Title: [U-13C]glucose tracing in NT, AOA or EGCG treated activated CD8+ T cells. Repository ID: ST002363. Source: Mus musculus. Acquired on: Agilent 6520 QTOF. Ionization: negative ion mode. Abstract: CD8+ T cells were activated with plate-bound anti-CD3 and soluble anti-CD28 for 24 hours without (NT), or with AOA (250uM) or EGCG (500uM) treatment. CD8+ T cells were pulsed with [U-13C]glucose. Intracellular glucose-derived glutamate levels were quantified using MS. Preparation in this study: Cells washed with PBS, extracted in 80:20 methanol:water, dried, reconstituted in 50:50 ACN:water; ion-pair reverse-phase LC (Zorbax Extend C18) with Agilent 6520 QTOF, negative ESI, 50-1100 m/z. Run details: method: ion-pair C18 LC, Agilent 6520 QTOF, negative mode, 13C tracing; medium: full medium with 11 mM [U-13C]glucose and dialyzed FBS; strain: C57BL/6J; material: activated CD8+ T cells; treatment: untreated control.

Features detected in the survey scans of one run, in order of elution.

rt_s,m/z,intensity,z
174,427.006,1.2e3,-
174,475.008,1.2e3,-
175,369.001,1.6e3,-
175,344.997,1.4e3,-
175,207.004,1.2e3,-
175,313.004,1.4e3,-
175,252.999,1.3e3,-
175,417.011,1.5e3,-
175,389.005,1.5e3,-
175,224.996,1.4e3,-
175,353.039,2.2e3,-
175,387.009,1.8e3,-
175,473.004,1.5e3,-
176,101.024,4.1e3,-
176,401.010,1.7e3,-
176,264.009,1.4e3,-
176,409.003,1.3e3,-
176,146.017,1.8e3,-
176,289.004,1.6e3,-
176,262.999,1.6e3,-
176,349.002,1.4e3,-
176,453.009,1.3e3,-
176,385.008,1.3e3,-
176,445.006,1.2e3,-
176,333.006,1.7e3,-
176,451.014,1.4e3,-
176,319.001,1.7e3,-
176,394.998,1.7e3,-
176,103.030,1.4e3,-
177,252.997,1.3e3,-
177,302.998,1.2e3,-
177,168.993,1.2e3,-
177,315.010,1.2e3,-
177,317.001,1.8e3,-
177,331.002,1.5e3,-
177,228.996,1.4e3,-
177,335.005,1.4e3,-
177,274.996,1.4e3,-
177,441.009,1.2e3,-
177,453.008,1.5e3,-
177,192.996,1.4e3,-
177,433.015,1.4e3,-
177,333.002,1.5e3,-
177,159.008,1.3e3,-
178,326.998,1.8e3,-
178,381.001,1.5e3,-
178,242.994,1.3e3,-
178,397.000,1.3e3,-
178,292.998,1.2e3,-
178,255.010,1.2e3,-
178,311.001,1.6e3,-
178,149.028,2.7e3,-
178,280.999,2.0e3,-
178,369.006,1.7e3,-
178,330.999,1.6e3,-
178,395.005,1.5e3,-
178,411.003,1.5e3,-
178,186.000,1.4e3,-
178,433.011,1.4e3,-
178,236.994,1.3e3,-
178,267.005,1.2e3,-
179,329.000,1.5e3,-
179,234.994,1.4e3,-
179,229.000,1.4e3,-
179,221.000,1.3e3,-
179,241.008,2.1e3,-
179,407.004,1.5e3,-
179,230.999,1.4e3,-
179,213.003,1.3e3,-
179,256.998,1.5e3,-
179,295.005,1.5e3,-
179,344.999,1.5e3,-
179,267.001,1.4e3,-
179,103.030,1.2e3,-
180,423.004,1.9e3,-
180,387.013,1.7e3,-
180,419.015,1.5e3,1
180,537.008,1.2e3,-
180,218.993,2.0e3,-
180,393.003,1.8e3,-
180,377.002,1.5e3,-
180,162.991,1.9e3,-
180,395.001,1.7e3,-
180,289.008,1.5e3,-
180,260.994,1.2e3,-
180,327.003,1.6e3,-
180,289.003,1.6e3,-
180,313.000,1.5e3,-
180,413.010,1.3e3,-
181,317.005,1.7e3,-
181,311.004,1.3e3,-
181,427.006,1.2e3,-
181,281.001,1.6e3,-
181,329.002,1.5e3,-
181,299.003,1.5e3,-
181,437.010,1.8e3,-
181,345.003,1.5e3,-
182,273.011,1.8e3,-
182,349.002,1.6e3,-
182,487.013,1.4e3,-
